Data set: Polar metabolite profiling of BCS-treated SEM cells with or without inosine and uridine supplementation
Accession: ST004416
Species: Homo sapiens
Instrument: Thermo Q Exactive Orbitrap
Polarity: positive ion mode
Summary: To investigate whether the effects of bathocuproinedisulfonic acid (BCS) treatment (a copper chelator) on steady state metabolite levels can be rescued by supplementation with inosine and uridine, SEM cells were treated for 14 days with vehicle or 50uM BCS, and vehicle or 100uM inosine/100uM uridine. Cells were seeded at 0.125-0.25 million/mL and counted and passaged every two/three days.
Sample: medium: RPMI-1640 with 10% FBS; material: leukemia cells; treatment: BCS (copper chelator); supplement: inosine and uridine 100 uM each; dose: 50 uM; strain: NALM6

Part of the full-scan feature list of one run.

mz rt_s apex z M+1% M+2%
270.148 466 3.4e5 - - -
131.082 466 3.2e5 - - -
202.071 466 3.0e5 - - -
377.202 466 2.4e5 - - -
405.100 466 2.3e5 - - -
90.058 466 2.1e5 - - -
90.078 466 1.6e5 - - -
191.066 467 5.9e5 - - -
247.092 467 5.7e5 - - -
132.027 467 4.1e5 - - -
231.047 467 3.2e5 - - -
335.091 467 3.0e5 - - -
735.571 467 2.8e5 - - -
258.083 467 2.8e5 - - -
284.098 467 2.4e5 - - -
128.143 467 2.0e5 - - -
214.180 467 2.0e5 - - -
321.079 467 1.9e5 - - -
159.113 467 1.8e5 - - -
192.087 468 2.0e5 - - -
162.076 468 2.0e5 - - -
189.196 468 1.9e5 - - -
426.047 468 1.5e5 - - -
248.035 469 5.3e5 - - -
721.505 469 4.1e5 - - -
457.303 469 3.7e5 - - -
345.056 469 3.4e5 - - -
265.111 469 2.1e5 - - -
319.005 469 1.6e5 - - -
310.111 469 1.5e5 - - -
123.989 471 7.4e5 - - -
102.128 471 4.8e5 - - -
170.117 471 2.8e5 - - -
143.995 471 2.2e5 - - -
747.607 471 1.7e5 - - -
190.050 471 1.2e5 - - -
104.135 471 1.2e5 - - -
228.111 472 4.1e5 - - -
172.133 472 2.5e5 - - -
119.085 472 2.4e5 - - -
790.621 472 1.8e5 - - -
125.984 472 1.3e5 - - -
686.096 473 5.4e5 - - -
193.159 473 2.3e5 - - -
306.263 473 2.2e5 - - -
339.107 473 2.2e5 - - -
410.374 473 1.4e5 - - -
297.134 473 1.2e5 - - -
428.036 474 2.1e5 - - -
102.091 474 1.7e5 - - -
198.185 474 1.6e5 - - -
209.154 474 1.5e5 - - -
413.021 474 1.4e5 - - -
461.358 475 8.0e5 1 29 -
154.100 475 6.2e5 - - -
542.069 475 5.3e5 - - -
146.165 475 5.3e5 - - -
463.089 475 5.2e5 - - -
130.087 475 5.1e5 - - -
229.118 475 3.2e5 - - -
460.203 475 2.9e5 - - -
746.568 475 2.4e5 - - -
524.058 475 2.2e5 - - -
680.478 475 2.2e5 - - -
427.099 475 1.7e5 - - -
152.047 475 1.7e5 - - -
774.597 475 1.4e5 - - -
283.175 475 1.2e5 - - -
419.081 476 4.4e5 - - -
188.176 476 3.9e5 - - -
205.086 476 3.3e5 - - -
582.989 476 2.6e5 - - -
295.211 476 2.3e5 - - -
151.096 476 2.2e5 - - -
442.037 476 2.1e5 - - -
73.789 476 2.0e5 - - -
73.901 476 1.9e5 - - -
158.096 476 1.7e5 - - -
354.336 476 1.6e5 - - -
203.062 476 1.5e5 - - -
73.790 477 6.4e5 - - -
106.086 477 4.0e5 - - -
316.126 477 3.3e5 - - -
167.081 477 2.2e5 - - -
163.075 477 1.9e5 - - -
202.180 477 1.2e5 - - -
92.016 479 6.5e5 - - -
119.086 479 2.9e5 - - -
438.095 479 2.9e5 - - -
270.102 479 2.5e5 - - -
123.040 479 2.2e5 - - -
488.358 479 2.1e5 - - -
462.092 479 1.7e5 - - -
136.039 479 1.2e5 - - -
132.072 480 5.6e5 - - -
151.048 480 3.8e5 - - -
136.022 480 2.4e5 - - -
327.008 480 2.2e5 - - -
152.032 480 2.0e5 - - -
293.145 481 5.5e5 - - -
